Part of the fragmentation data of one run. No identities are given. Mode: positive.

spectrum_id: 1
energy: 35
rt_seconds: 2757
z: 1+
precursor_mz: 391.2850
(149.1247, 100)
(150.1972, 9)
(167.0242, 21)
(168.0559, 2)
(259.2597, 3)
(260.0181, 7)
(278.8611, 32)
(280.0748, 4)
(370.9196, 5)

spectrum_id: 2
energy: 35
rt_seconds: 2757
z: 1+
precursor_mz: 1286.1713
(393.1163, 70)
(1098.8987, 100)

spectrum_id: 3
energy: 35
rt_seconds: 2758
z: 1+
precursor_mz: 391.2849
(149.0320, 100)
(167.0711, 22)
(259.0929, 2)
(279.0849, 26)

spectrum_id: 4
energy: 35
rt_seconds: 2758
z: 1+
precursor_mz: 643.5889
(207.1468, 8)
(222.9491, 10)
(247.2560, 8)
(355.1265, 5)
(356.1108, 22)
(371.1170, 6)
(372.0499, 11)
(373.7431, 7)
(391.0035, 7)
(396.9692, 6)
(442.4492, 8)
(458.2250, 8)
(471.1560, 5)
(486.4008, 13)
(513.6151, 6)
(531.4092, 20)
(558.1833, 21)
(559.4059, 11)
(576.3288, 11)
(597.7317, 5)
(608.5541, 19)
(610.9318, 12)
(612.4605, 5)
(619.3348, 29)
(621.1382, 12)
(625.2936, 100)
(626.7281, 15)
(627.3937, 5)

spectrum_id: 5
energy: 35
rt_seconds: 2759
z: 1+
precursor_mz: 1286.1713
(682.1921, 58)
(1251.7343, 100)
(1269.5688, 81)

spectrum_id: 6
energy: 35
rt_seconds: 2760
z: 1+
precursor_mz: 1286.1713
(593.0834, 100)
(1008.1182, 96)

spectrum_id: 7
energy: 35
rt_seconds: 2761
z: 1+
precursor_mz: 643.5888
(254.9585, 6)
(311.2786, 4)
(312.0573, 6)
(356.1927, 8)
(360.8580, 4)
(371.4101, 16)
(372.1590, 4)
(415.1448, 5)
(426.4191, 5)
(438.8942, 3)
(444.6964, 4)
(511.2408, 4)
(513.2967, 15)
(531.2205, 6)
(537.2720, 5)
(564.1292, 4)
(574.1501, 5)
(583.5743, 7)
(585.6711, 13)
(596.8398, 5)
(598.3373, 4)
(601.2901, 13)
(602.5047, 6)
(608.4030, 6)
(609.3657, 5)
(625.3691, 100)
(626.0545, 30)
(634.2358, 6)

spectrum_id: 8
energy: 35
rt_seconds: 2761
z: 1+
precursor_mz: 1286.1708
(763.4618, 17)
(766.9475, 30)
(937.4802, 100)
(1250.8126, 72)

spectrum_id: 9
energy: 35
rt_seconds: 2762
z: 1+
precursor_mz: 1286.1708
(508.3629, 58)
(679.5103, 21)
(854.3138, 35)
(1140.7999, 100)

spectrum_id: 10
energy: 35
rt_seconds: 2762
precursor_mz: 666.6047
(209.8942, 34)
(211.1485, 20)
(268.0750, 15)
(379.2917, 14)
(391.2263, 15)
(411.0904, 24)
(415.2315, 36)
(418.4155, 14)
(431.0559, 12)
(462.7081, 17)
(508.5518, 66)
(543.7746, 30)
(548.3963, 13)
(554.0547, 37)
(587.3618, 12)
(591.9188, 50)
(593.5040, 21)
(608.2331, 17)
(609.0456, 12)
(610.3490, 27)
(612.1318, 18)
(613.3825, 21)
(630.6718, 17)
(636.7072, 12)
(645.3432, 18)
(648.1962, 57)
(648.8062, 100)
(649.7448, 25)

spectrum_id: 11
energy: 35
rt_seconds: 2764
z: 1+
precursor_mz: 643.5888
(237.1708, 16)
(263.1559, 16)
(268.2646, 12)
(282.1770, 21)
(327.1152, 32)
(355.2213, 19)
(371.2001, 30)
(372.1545, 20)
(392.2091, 21)
(395.4255, 17)
(510.1617, 14)
(531.4302, 39)
(561.5480, 16)
(583.7269, 22)
(585.1771, 29)
(586.1684, 18)
(596.8520, 26)
(599.1010, 20)
(601.7292, 23)
(605.1691, 17)
(607.0204, 33)
(614.5339, 20)
(615.5311, 25)
(616.5546, 25)
(624.4199, 25)
(625.5959, 100)
(626.9540, 38)
(633.6431, 37)

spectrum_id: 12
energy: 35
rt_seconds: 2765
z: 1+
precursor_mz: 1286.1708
(708.4283, 100)
(1176.3804, 93)

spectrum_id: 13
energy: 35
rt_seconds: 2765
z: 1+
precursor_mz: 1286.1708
(904.2751, 47)
(1239.4697, 49)
(1267.7168, 100)

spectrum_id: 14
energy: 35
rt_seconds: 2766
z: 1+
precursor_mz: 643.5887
(224.0743, 13)
(267.3231, 13)
(307.1238, 15)
(341.1652, 22)
(369.2953, 21)
(371.9368, 32)
(381.2617, 10)
(408.4249, 26)
(426.2600, 13)
(439.7127, 17)
(457.4260, 15)
(478.1783, 18)
(485.3250, 41)
(500.4070, 15)
(514.8699, 20)
(531.3483, 15)
(563.1495, 25)
(570.1480, 24)
(583.6984, 21)
(585.8934, 24)
(597.1964, 11)
(607.3881, 15)
(608.7000, 14)
(609.6793, 12)
(615.4839, 24)
(625.0511, 100)
(625.7631, 14)
(643.5942, 14)

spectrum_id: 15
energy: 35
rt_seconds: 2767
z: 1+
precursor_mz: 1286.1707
(849.8491, 78)
(966.6575, 100)

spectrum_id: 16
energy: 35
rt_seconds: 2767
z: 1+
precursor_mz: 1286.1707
(535.3550, 69)
(970.3528, 100)
(986.5170, 69)

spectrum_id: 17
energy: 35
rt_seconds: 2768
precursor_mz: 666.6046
(346.3063, 26)
(362.2755, 16)
(370.3481, 18)
(379.3605, 21)
(398.2822, 20)
(406.3685, 39)
(410.2296, 21)
(422.5000, 55)
(429.0554, 44)
(467.4700, 16)
(502.0979, 19)
(523.5714, 35)
(557.0901, 14)
(576.2819, 41)
(582.3769, 14)
(590.0684, 14)
(590.7032, 18)
(602.4337, 16)
(606.4041, 19)
(610.5035, 37)
(625.3851, 44)
(632.5421, 28)
(634.4382, 22)
(642.9327, 35)
(647.9828, 89)
(648.5933, 88)
(649.5474, 100)
(651.1910, 29)

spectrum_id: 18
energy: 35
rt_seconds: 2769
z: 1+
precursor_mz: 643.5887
(207.0748, 9)
(237.1679, 14)
(319.2314, 9)
(355.1717, 8)
(363.0519, 13)
(369.3309, 13)
(408.2912, 10)
(429.1496, 15)
(439.2679, 23)
(454.2027, 7)
(460.0708, 10)
(462.2585, 13)
(469.1208, 8)
(480.1642, 8)
(506.6030, 8)
(530.9142, 24)
(531.5272, 43)
(552.5601, 12)
(557.2245, 8)
(558.6232, 17)
(563.5928, 11)
(579.6609, 19)
(583.1479, 17)
(585.4191, 8)
(593.4236, 7)
(624.3834, 11)
(625.6076, 100)
(626.5853, 13)

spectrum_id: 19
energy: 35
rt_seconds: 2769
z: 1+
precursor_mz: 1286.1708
(664.6210, 100)
(1132.0664, 26)

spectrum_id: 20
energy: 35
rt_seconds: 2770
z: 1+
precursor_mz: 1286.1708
(645.3674, 40)
(1267.5745, 100)

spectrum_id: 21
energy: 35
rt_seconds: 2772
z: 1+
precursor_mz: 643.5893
(189.0583, 16)
(200.9853, 16)
(261.3117, 14)
(295.1422, 14)
(363.1835, 14)
(384.0200, 48)
(431.7677, 19)
(458.6840, 22)
(463.4744, 30)
(507.3853, 23)
(512.0005, 28)
(527.4295, 16)
(528.2387, 17)
(529.9672, 14)
(531.1450, 47)
(544.2712, 21)
(545.1703, 16)
(548.7041, 28)
(571.0405, 24)
(572.9987, 16)
(577.9359, 29)
(582.5377, 14)
(597.5491, 70)
(602.3735, 25)
(607.6462, 26)
(624.8716, 91)
(625.5002, 100)
(626.5983, 74)

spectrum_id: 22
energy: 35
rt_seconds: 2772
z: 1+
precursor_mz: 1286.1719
(892.5244, 51)
(1160.9163, 55)
(1211.4150, 44)
(1241.8955, 100)

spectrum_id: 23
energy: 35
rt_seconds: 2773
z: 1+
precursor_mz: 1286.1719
(731.3760, 61)
(1250.9360, 33)
(1267.9841, 100)

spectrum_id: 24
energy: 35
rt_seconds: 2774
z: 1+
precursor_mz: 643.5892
(281.3014, 9)
(289.2292, 7)
(307.2258, 16)
(327.3407, 13)
(367.3495, 10)
(369.1422, 22)
(371.2880, 8)
(392.2181, 13)
(397.2989, 21)
(409.6943, 8)
(429.8214, 9)
(437.9913, 9)
(441.2072, 10)
(447.4205, 10)
(511.1921, 19)
(513.0667, 10)
(531.2475, 32)
(550.4941, 10)
(555.2706, 12)
(562.4893, 17)
(565.4853, 13)
(583.1071, 14)
(585.5933, 18)
(595.8903, 12)
(608.2466, 38)
(611.3650, 16)
(625.5676, 100)
(626.8409, 40)

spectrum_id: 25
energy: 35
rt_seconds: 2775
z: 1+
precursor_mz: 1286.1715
(830.1215, 47)
(929.9543, 57)
(1000.3853, 23)
(1268.3962, 100)

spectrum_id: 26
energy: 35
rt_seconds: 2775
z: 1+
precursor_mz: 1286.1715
(1267.5532, 100)

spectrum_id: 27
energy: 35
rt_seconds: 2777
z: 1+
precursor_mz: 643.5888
(325.1429, 12)
(338.3952, 6)
(350.8324, 8)
(369.3976, 13)
(371.2195, 5)
(371.8310, 14)
(391.1422, 10)
(397.3842, 6)
(419.0928, 7)
(421.1091, 7)
(425.2358, 7)
(431.3659, 6)
(435.0350, 14)
(451.6677, 9)
(472.0096, 14)
(499.5845, 6)
(527.1416, 7)
(528.5247, 24)
(540.8856, 5)
(545.6745, 8)
(585.5184, 6)
(598.6782, 5)
(611.7199, 5)
(622.2291, 15)
(624.3157, 14)
(625.4703, 100)
(626.5189, 47)
(627.4335, 5)

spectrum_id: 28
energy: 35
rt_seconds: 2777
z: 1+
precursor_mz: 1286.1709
(1222.7812, 100)

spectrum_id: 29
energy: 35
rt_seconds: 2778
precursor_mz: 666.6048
(379.3306, 19)
(380.2637, 17)
(385.2894, 24)
(423.3613, 8)
(438.0337, 8)
(477.4889, 8)
(502.6051, 12)
(519.3867, 12)
(523.3986, 44)
(528.9552, 14)
(535.5716, 10)
(553.4854, 11)
(564.2912, 11)
(566.0517, 18)
(567.0336, 17)
(569.7837, 9)
(601.3972, 10)
(609.5562, 23)
(610.8447, 17)
(620.3655, 35)
(625.3024, 19)
(636.6752, 13)
(642.5162, 17)
(647.3895, 29)
(648.4714, 100)
(649.1194, 22)
(649.9527, 16)
(651.5112, 14)

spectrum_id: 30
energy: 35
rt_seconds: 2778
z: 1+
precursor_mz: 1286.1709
(581.4442, 23)
(879.2327, 97)
(973.4321, 32)
(988.9994, 58)
(1266.0564, 100)

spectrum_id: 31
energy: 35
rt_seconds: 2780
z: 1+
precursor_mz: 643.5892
(207.0138, 13)
(219.1659, 23)
(268.0441, 13)
(271.0367, 27)
(295.2822, 22)
(312.3312, 46)
(339.3257, 15)
(340.0166, 25)
(365.3609, 30)
(370.7534, 16)
(371.9850, 58)
(372.7480, 21)
(511.2795, 21)
(530.4666, 56)
(531.6324, 15)
(539.2161, 40)
(548.3463, 36)
(555.4901, 24)
(579.3041, 52)
(583.6124, 47)
(585.4882, 33)
(593.6603, 15)
(594.9471, 29)
(596.2079, 33)
(613.1076, 14)
(625.0085, 100)
(625.6210, 78)
(627.9608, 28)

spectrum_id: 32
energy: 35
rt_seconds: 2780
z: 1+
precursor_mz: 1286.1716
(690.2422, 33)
(892.0104, 100)
(1035.9117, 72)

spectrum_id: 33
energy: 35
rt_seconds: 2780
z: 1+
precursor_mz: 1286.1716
(1140.0750, 100)
(1210.9233, 38)

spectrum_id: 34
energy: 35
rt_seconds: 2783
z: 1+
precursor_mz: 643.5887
(197.1823, 7)
(211.0117, 8)
(213.1361, 6)
(267.2329, 7)
(281.2857, 7)
(349.7695, 8)
(360.0280, 10)
(367.1240, 9)
(405.9243, 7)
(411.2286, 8)
(453.2612, 7)
(472.2540, 7)
(531.6313, 26)
(545.7747, 6)
(562.6708, 8)
(564.5660, 9)
(575.2122, 11)
(581.1871, 7)
(583.2839, 13)
(585.2736, 14)
(593.3540, 20)
(596.4132, 19)
(602.1561, 7)
(612.2357, 7)
(615.4029, 5)
(625.2903, 100)
(626.1946, 14)
(626.8668, 14)

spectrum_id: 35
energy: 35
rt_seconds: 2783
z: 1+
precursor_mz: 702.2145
(207.1634, 7)
(223.1322, 6)
(249.0255, 2)
(251.1585, 2)
(267.0995, 13)
(281.1652, 15)
(296.9319, 8)
(341.0571, 25)
(355.1548, 31)
(358.9016, 5)
(370.8818, 25)
(428.9048, 100)
(432.8874, 4)
(444.9777, 69)
(472.7609, 3)
(518.5924, 5)
(589.4879, 17)
(619.2751, 2)
(650.1231, 2)
(655.6757, 3)
(666.1302, 41)
(666.7720, 23)
(682.5339, 4)
(683.8657, 12)
(684.8607, 4)

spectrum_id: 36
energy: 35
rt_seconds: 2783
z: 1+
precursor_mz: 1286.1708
(532.4027, 39)
(1090.8655, 45)
(1268.7174, 100)

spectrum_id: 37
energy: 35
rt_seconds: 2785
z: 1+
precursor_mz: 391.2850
(149.0221, 100)
(167.0634, 22)
(278.9891, 30)

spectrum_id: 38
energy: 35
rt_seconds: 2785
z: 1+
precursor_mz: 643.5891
(244.0242, 11)
(268.8913, 7)
(301.0612, 6)
(354.7624, 6)
(362.4345, 6)
(406.2443, 6)
(413.1981, 12)
(444.3038, 12)
(471.2694, 29)
(512.9700, 11)
(513.5977, 10)
(525.5693, 13)
(529.1425, 7)
(545.4285, 7)
(557.4843, 7)
(561.7416, 9)
(569.3232, 6)
(579.7795, 21)
(582.7770, 8)
(590.7122, 17)
(597.6887, 7)
(601.4160, 22)
(602.5163, 7)
(607.5329, 33)
(611.7104, 9)
(625.4735, 100)
(626.3409, 38)
(627.4280, 9)

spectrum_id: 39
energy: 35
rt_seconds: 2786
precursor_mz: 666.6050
(324.7972, 24)
(326.0574, 23)
(346.7044, 30)
(379.7339, 24)
(429.3654, 35)
(463.0585, 18)
(492.2568, 14)
(500.0994, 17)
(505.4919, 15)
(529.4219, 26)
(554.2969, 16)
(560.2585, 24)
(561.3840, 27)
(567.3096, 14)
(587.5944, 38)
(590.2339, 19)
(609.5314, 22)
(617.0276, 18)
(620.1271, 31)
(623.4479, 28)
(625.4671, 33)
(630.7125, 82)
(633.3141, 36)
(634.4590, 49)
(647.5334, 30)
(648.3021, 100)
(649.4647, 41)
(650.5751, 15)

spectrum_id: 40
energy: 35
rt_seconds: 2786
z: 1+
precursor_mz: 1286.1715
(787.1668, 100)

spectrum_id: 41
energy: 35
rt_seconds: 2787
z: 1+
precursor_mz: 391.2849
(149.0665, 100)
(167.0067, 22)
(260.3036, 13)
(278.8803, 33)
(369.9030, 3)

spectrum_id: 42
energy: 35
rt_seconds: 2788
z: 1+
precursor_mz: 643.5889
(277.1214, 15)
(307.0437, 10)
(311.1133, 7)
(358.7914, 7)
(371.2073, 23)
(384.8336, 9)
(387.4559, 9)
(392.4651, 14)
(403.3470, 10)
(409.0066, 9)
(442.4281, 44)
(455.0780, 12)
(477.4475, 9)
(500.8110, 7)
(504.8574, 15)
(524.7014, 7)
(531.5043, 19)
(544.8608, 9)
(549.3527, 9)
(561.5353, 13)
(579.5672, 15)
(593.8484, 13)
(599.3495, 7)
(602.4268, 12)
(612.0276, 18)
(615.7589, 9)
(625.5142, 100)
(626.6658, 21)

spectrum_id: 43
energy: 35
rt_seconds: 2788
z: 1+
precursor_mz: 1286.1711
(895.8010, 65)
(1188.0759, 14)
(1196.2996, 25)
(1230.9802, 100)

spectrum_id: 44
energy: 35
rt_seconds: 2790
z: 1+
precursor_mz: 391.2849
(149.0834, 100)
(167.0063, 23)
(259.9311, 8)
(278.2415, 4)
(278.9205, 30)
(369.6743, 2)

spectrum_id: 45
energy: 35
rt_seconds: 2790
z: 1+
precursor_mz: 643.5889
(223.2312, 11)
(223.9233, 9)
(305.1848, 13)
(371.1843, 9)
(371.8489, 17)
(379.2347, 10)
(392.1730, 19)
(432.2068, 30)
(447.1284, 24)
(460.4386, 12)
(471.2058, 10)
(505.6566, 14)
(511.2670, 16)
(529.2657, 13)
(541.6949, 19)
(553.4401, 17)
(561.7383, 31)
(569.2230, 7)
(575.4478, 20)
(576.9903, 18)
(585.3387, 24)
(586.5611, 9)
(598.2708, 13)
(602.2988, 19)
(608.1872, 100)
(624.3689, 20)
(625.4531, 76)
(626.2609, 21)

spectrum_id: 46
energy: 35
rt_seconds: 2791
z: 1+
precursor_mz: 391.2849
(149.0409, 100)
(150.1024, 11)
(167.1303, 20)
(195.1854, 4)
(278.2227, 5)
(278.9482, 33)
(279.9822, 7)
(371.2723, 3)

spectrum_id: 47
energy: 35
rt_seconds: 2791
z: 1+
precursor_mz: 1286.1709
(643.5985, 26)
(1142.4841, 20)
(1200.9248, 100)
(1239.2805, 29)

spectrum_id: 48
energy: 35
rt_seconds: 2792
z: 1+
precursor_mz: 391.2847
(149.0565, 100)
(167.1013, 21)
(259.7101, 4)
(278.3461, 5)
(279.0882, 30)
(369.9023, 2)

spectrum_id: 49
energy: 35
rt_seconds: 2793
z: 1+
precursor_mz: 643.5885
(223.1049, 23)
(224.1426, 12)
(247.2178, 16)
(276.8174, 12)
(297.9861, 13)
(298.7828, 15)
(372.2268, 13)
(375.2773, 14)
(396.8156, 10)
(409.3282, 9)
(439.4448, 13)
(446.2211, 23)
(491.8495, 12)
(510.1356, 12)
(511.1693, 8)
(531.4946, 18)
(545.3688, 20)
(551.6258, 24)
(561.0427, 10)
(562.2078, 12)
(572.5922, 9)
(593.6477, 14)
(597.9523, 51)
(599.7545, 10)
(624.7153, 58)
(625.5904, 100)
(626.7991, 43)
(634.2955, 11)

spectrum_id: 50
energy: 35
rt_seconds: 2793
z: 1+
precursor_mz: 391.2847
(149.1051, 100)
(150.0892, 8)
(167.0438, 19)
(168.0132, 2)
(195.2269, 3)
(259.7423, 4)
(278.8914, 30)
(280.0234, 4)
(371.0335, 4)

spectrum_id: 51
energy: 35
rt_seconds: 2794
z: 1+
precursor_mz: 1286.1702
(880.8446, 43)
(918.6041, 100)
(1268.4092, 60)
(1270.3555, 54)

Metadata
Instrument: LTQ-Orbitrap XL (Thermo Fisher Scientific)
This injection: blank or medium control
Dataset: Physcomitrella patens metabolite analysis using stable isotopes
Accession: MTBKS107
